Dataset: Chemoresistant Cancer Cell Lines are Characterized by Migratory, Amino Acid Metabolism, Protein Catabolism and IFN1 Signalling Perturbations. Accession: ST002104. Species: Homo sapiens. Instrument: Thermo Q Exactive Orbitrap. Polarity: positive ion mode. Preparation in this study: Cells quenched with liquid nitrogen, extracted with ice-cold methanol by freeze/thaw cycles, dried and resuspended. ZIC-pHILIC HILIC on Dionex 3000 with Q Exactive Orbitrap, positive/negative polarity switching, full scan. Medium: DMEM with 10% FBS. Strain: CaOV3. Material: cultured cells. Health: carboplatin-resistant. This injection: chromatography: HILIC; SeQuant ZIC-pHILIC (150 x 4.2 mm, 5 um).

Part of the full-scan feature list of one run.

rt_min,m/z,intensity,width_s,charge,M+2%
11.70,145.047,1.8e7,14,1,-
11.79,104.071,1.5e7,14,1,-
11.80,234.077,6.3e7,36,-,-
11.86,170.093,8.5e7,18,1,1
11.92,359.069,1.1e7,21,1,-
11.92,169.047,8.8e6,24,-,-
11.92,402.958,5.8e6,30,1,-
11.94,380.976,6.7e6,29,-,-
11.94,464.959,5.7e6,29,-,-
11.95,191.029,5.4e7,27,-,-
11.95,213.011,4.1e7,29,-,-
11.95,130.086,2.4e7,13,1,-
11.95,253.003,1.6e7,30,1,-
11.95,318.975,1.5e7,31,-,-
11.95,381.051,1.0e7,21,1,-
11.95,358.994,8.0e6,30,1,-
11.95,296.993,7.1e6,29,1,-
11.97,337.087,9.9e6,21,-,-
12.08,330.090,1.0e7,11,1,-
12.08,118.095,8.9e6,14,-,-
12.08,118.079,7.4e6,14,-,-
12.09,118.098,6.5e6,7,-,-
12.11,124.100,1.1e7,14,-,-
12.11,308.007,6.4e6,14,-,-
12.12,118.086,1.2e9,15,1,-
12.12,257.074,1.3e7,15,1,-
12.12,373.978,9.5e6,14,-,-
12.12,162.050,6.0e6,12,-,-
12.14,202.043,2.9e7,14,1,-
12.14,581.962,6.7e6,14,1,-
12.14,351.997,6.1e6,14,1,-
12.15,268.014,9.3e6,14,-,-
12.15,435.979,5.7e6,15,-,-
12.21,172.133,1.0e7,17,1,-
12.27,402.144,1.5e7,24,-,-
12.29,160.097,5.9e6,13,-,-
12.35,116.085,8.6e6,4,-,-
12.39,116.064,9.9e6,7,-,-
12.41,265.999,8.9e6,14,1,-
12.42,116.071,1.9e9,15,1,-
12.42,219.019,1.3e7,15,1,51
12.42,138.053,7.8e6,14,-,-
12.42,231.134,7.4e6,10,1,-
12.42,117.068,6.8e6,15,-,-
12.44,122.085,2.8e7,15,-,-
12.44,200.027,1.6e7,14,-,-
12.45,371.963,5.8e6,13,-,-
12.47,116.057,8.4e6,7,-,-
12.48,116.082,9.6e6,11,-,-
12.51,116.087,5.7e6,11,-,-
12.56,158.093,7.1e6,13,-,-
12.57,351.250,1.9e7,35,2,-
12.62,160.133,7.2e7,15,1,-
12.65,276.144,1.3e7,13,-,-
12.66,162.113,8.1e8,19,1,1
12.66,146.118,2.5e8,17,1,-
12.74,170.092,4.0e7,19,1,-
12.74,380.975,6.4e6,13,1,-
12.74,402.958,5.8e6,13,-,-
12.75,234.077,4.0e7,14,1,-
12.75,213.011,3.1e7,13,1,-
12.75,318.975,1.4e7,13,1,-
12.75,296.993,5.7e6,14,1,-
12.77,191.029,3.5e7,12,1,-
12.77,253.003,1.2e7,13,-,-
12.77,548.939,6.5e6,12,-,-
12.77,204.063,6.4e6,13,1,-
12.77,358.993,6.3e6,13,-,-
12.77,464.959,5.7e6,13,-,-
12.77,358.968,5.7e6,11,-,-
12.82,415.992,6.4e6,17,1,-
12.83,182.081,2.9e8,14,1,1
12.83,165.055,3.1e7,14,-,-
12.83,136.076,2.3e7,14,1,-
12.83,226.045,1.1e7,16,1,-
12.83,123.044,7.7e6,14,1,-
12.83,394.010,6.0e6,16,-,-
12.85,175.058,2.5e7,13,-,-
12.85,332.009,8.1e6,15,1,-
12.86,248.027,2.1e7,16,1,-
12.91,144.102,2.2e7,15,1,-
12.91,166.053,7.2e6,13,-,-
13.34,166.053,2.5e7,14,1,6
13.51,362.241,5.6e6,49,-,-
13.52,203.053,9.6e7,17,1,2
13.56,247.140,6.8e6,13,1,-
13.57,234.077,1.7e7,20,1,-
13.72,332.095,7.8e6,13,1,-
13.72,664.116,7.7e6,15,1,-
13.83,258.110,5.3e8,15,1,2
13.83,280.092,2.0e8,15,1,-
13.83,184.073,5.6e6,24,-,-
13.84,302.074,1.3e7,14,1,-
13.93,205.068,3.5e7,16,1,-
14.10,106.972,1.4e7,171,-,-
14.10,822.794,7.6e6,81,-,-
14.10,842.802,6.6e6,39,1,-
14.11,926.786,5.8e6,34,-,-
14.13,758.820,6.4e6,36,1,-
14.14,252.928,2.0e7,100,1,-
14.14,212.936,1.6e7,134,-,-
14.16,128.954,4.2e8,166,-,-
14.16,234.918,1.1e8,101,-,-
14.16,318.900,5.4e7,94,1,2
14.16,548.866,2.9e7,92,-,-
14.16,570.847,1.5e7,89,1,-
14.16,968.776,1.3e7,76,-,-
14.16,906.776,6.0e6,63,-,-
14.16,592.833,6.0e6,86,-,-
14.17,340.882,4.3e7,92,1,-
14.17,632.847,2.6e7,89,-,-
14.17,380.875,2.5e7,92,-,-
14.17,1220.725,1.0e7,78,-,-
14.19,800.812,2.6e7,84,-,-
14.19,424.864,1.4e7,89,-,-
14.19,862.811,1.2e7,87,-,-
14.19,1030.777,1.1e7,82,-,-
14.19,508.847,7.2e6,85,-,-
14.20,168.946,1.1e8,139,1,-
14.20,274.910,6.8e7,97,1,-
14.20,526.884,4.6e7,95,-,-
14.20,694.847,2.4e7,91,1,-
14.20,402.882,2.4e7,93,-,-
14.20,884.794,2.1e7,81,-,-
14.20,446.845,1.8e7,88,-,-
14.20,274.935,1.4e7,110,-,-
14.20,738.812,9.9e6,85,1,-
14.20,552.809,6.7e6,84,-,-
14.20,676.811,6.5e6,84,1,-
14.22,380.900,4.2e7,95,1,-
14.22,486.866,2.0e7,92,1,-
14.22,1136.742,1.3e7,75,-,-
14.22,654.829,1.2e7,88,1,-
14.22,946.794,1.1e7,84,1,-
14.22,1114.760,1.0e7,78,1,-
14.23,296.918,5.0e7,101,1,3
14.23,610.865,2.5e7,92,-,-
14.23,358.919,2.2e7,101,-,-
14.23,1052.760,1.1e7,80,1,14
14.25,464.883,2.5e7,95,-,-
14.25,778.829,1.9e7,90,-,-
14.27,716.829,2.7e7,87,1,5
14.28,442.901,1.5e7,95,-,-
14.28,129.957,5.8e6,127,-,-
14.40,176.041,8.4e6,13,-,-
14.42,132.077,6.4e8,18,1,-
14.42,136.048,1.1e7,12,-,-
14.42,133.074,6.6e6,19,-,-
14.43,154.059,3.9e7,13,1,-
14.45,622.964,7.3e6,15,1,-
14.46,522.842,6.3e6,22,-,-
14.48,178.059,9.9e6,18,-,-
14.48,398.840,8.0e6,23,-,-
14.49,500.860,9.4e6,29,-,-
14.49,332.869,7.7e6,31,-,-
14.49,376.859,6.2e6,26,-,-
14.51,294.873,6.1e6,36,-,-
14.54,129.066,2.8e7,11,1,-
14.54,354.877,7.8e6,37,-,-
14.55,156.077,3.4e7,19,1,-
14.55,164.030,1.6e7,15,-,-
14.55,269.994,8.3e6,15,-,-
14.61,120.066,4.4e7,12,1,-
14.66,308.091,4.2e7,13,1,5
14.67,330.073,2.9e7,13,1,4
14.67,396.019,7.1e6,11,1,-
14.67,174.012,6.8e6,11,-,-
14.69,90.055,2.6e7,12,1,-
14.69,374.037,2.2e7,12,1,4
14.69,292.876,1.8e7,37,-,-
14.71,352.055,2.2e7,12,1,4
14.72,184.073,2.5e8,19,1,1
14.74,228.037,7.6e6,16,-,-
14.75,226.905,2.0e7,57,-,-
14.77,270.894,1.1e7,57,-,-
14.77,228.902,6.8e6,56,-,-
14.80,206.055,1.3e8,20,1,1
14.80,146.093,3.5e7,13,1,-
14.83,350.835,8.7e6,48,-,-
14.83,352.832,5.8e6,45,-,-
14.83,474.836,5.7e6,48,-,-
14.87,701.493,1.1e7,56,1,11
14.89,475.326,2.4e7,191,1,-
14.89,249.157,1.2e7,24,1,-
14.92,203.053,8.4e7,26,1,1
14.92,234.077,1.7e7,21,1,6
14.93,386.119,7.7e6,18,1,-
14.98,198.037,7.8e6,11,1,-
15.00,151.048,1.0e7,13,-,-
15.00,152.032,7.3e6,13,-,-
15.00,318.970,6.4e6,17,-,-
15.01,213.022,9.4e6,15,1,-
15.01,270.981,7.2e6,14,-,-
15.03,169.058,1.7e8,13,1,1
15.03,191.040,5.0e7,13,1,-
15.03,306.957,6.9e6,13,-,-
15.04,147.077,2.4e8,14,1,1
15.04,130.050,9.9e7,14,1,-
15.04,248.999,1.3e7,15,1,32
15.10,146.118,9.1e6,9,-,-
